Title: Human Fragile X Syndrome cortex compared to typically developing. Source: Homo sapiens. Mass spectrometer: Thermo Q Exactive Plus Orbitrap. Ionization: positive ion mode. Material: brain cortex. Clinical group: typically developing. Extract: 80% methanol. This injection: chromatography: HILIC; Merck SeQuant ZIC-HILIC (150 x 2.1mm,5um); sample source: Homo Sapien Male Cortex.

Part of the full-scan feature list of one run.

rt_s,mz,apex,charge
574,187.071,2.4e6,1
574,235.092,2.2e6,1
576,247.129,2.8e6,1
581,217.082,1.3e6,1
582,104.107,6.8e6,-
582,221.077,2.0e6,1
585,290.146,2.6e6,1
585,248.088,1.3e6,1
585,144.982,1.1e6,-
586,335.073,1.8e6,1
589,233.113,6.5e6,1
589,262.140,1.1e6,1
591,104.107,2.5e8,-
591,223.075,8.2e6,1
591,216.087,9.4e5,1
592,74.097,4.8e6,-
594,132.102,1.9e6,-
595,104.103,2.3e6,-
596,304.161,1.5e6,1
601,308.091,4.7e6,1
601,104.104,2.9e6,-
601,276.155,2.5e6,1
601,205.155,2.4e6,1
601,205.082,2.4e6,1
602,105.110,2.8e7,1
602,203.052,9.4e6,1
602,191.066,1.1e6,-
604,156.077,3.3e6,-
604,74.097,2.8e6,-
604,110.071,1.3e6,-
605,104.107,4.9e8,1
605,105.104,1.9e6,-
608,327.080,5.1e6,1
608,104.118,1.3e6,-
608,104.095,9.8e5,-
609,308.127,1.6e6,1
609,343.053,1.1e6,1
609,291.130,1.1e6,-
611,104.107,3.6e8,-
613,364.065,1.1e6,1
615,427.095,3.6e6,1
619,350.155,2.7e6,1
621,148.060,7.5e6,1
621,175.144,2.1e6,1
622,305.098,1.3e7,1
622,118.086,5.1e6,-
622,366.150,4.9e6,1
635,203.150,1.8e7,1
640,118.086,5.9e6,-
641,261.037,3.5e6,1
651,259.092,2.0e6,1
653,277.103,3.2e6,1
654,263.087,3.0e6,1
661,249.072,1.2e6,1
673,933.775,9.5e5,-
673,988.702,9.1e5,-
677,157.079,2.8e6,-
677,185.111,1.1e6,-
679,189.160,3.4e6,1
689,116.071,3.3e6,1
689,133.097,3.1e6,1
689,115.087,9.9e5,-
708,189.135,2.5e6,1
709,161.128,6.0e6,1
709,144.102,3.4e6,1
739,147.113,1.0e7,-
742,84.081,6.2e6,-
746,84.081,1.2e7,-
750,232.165,3.8e6,1
753,246.181,2.8e6,-
753,129.102,2.2e6,-
755,147.113,5.8e7,1
755,130.086,4.1e7,1
755,84.081,1.9e7,1
755,148.116,4.0e6,1
755,191.103,2.4e6,1
758,344.058,1.0e6,1
759,322.077,3.2e6,1
760,358.200,9.1e5,-
763,169.095,1.4e6,-
765,118.086,6.5e6,-
766,175.119,7.6e6,-
766,255.097,1.2e6,1
772,118.086,7.2e6,-
772,123.055,4.0e6,-
772,104.107,2.5e6,-
772,113.108,2.1e6,-
772,157.079,1.8e6,-
779,137.071,7.8e6,1
785,175.125,9.2e5,-
788,386.206,1.4e6,-
789,175.119,1.7e8,1
789,349.230,1.9e6,1
791,219.109,3.7e6,1
791,197.101,1.3e6,-
791,371.212,9.9e5,1
792,116.071,1.8e6,1
794,158.092,2.9e6,1
794,176.116,2.5e6,1
794,130.098,2.3e6,1
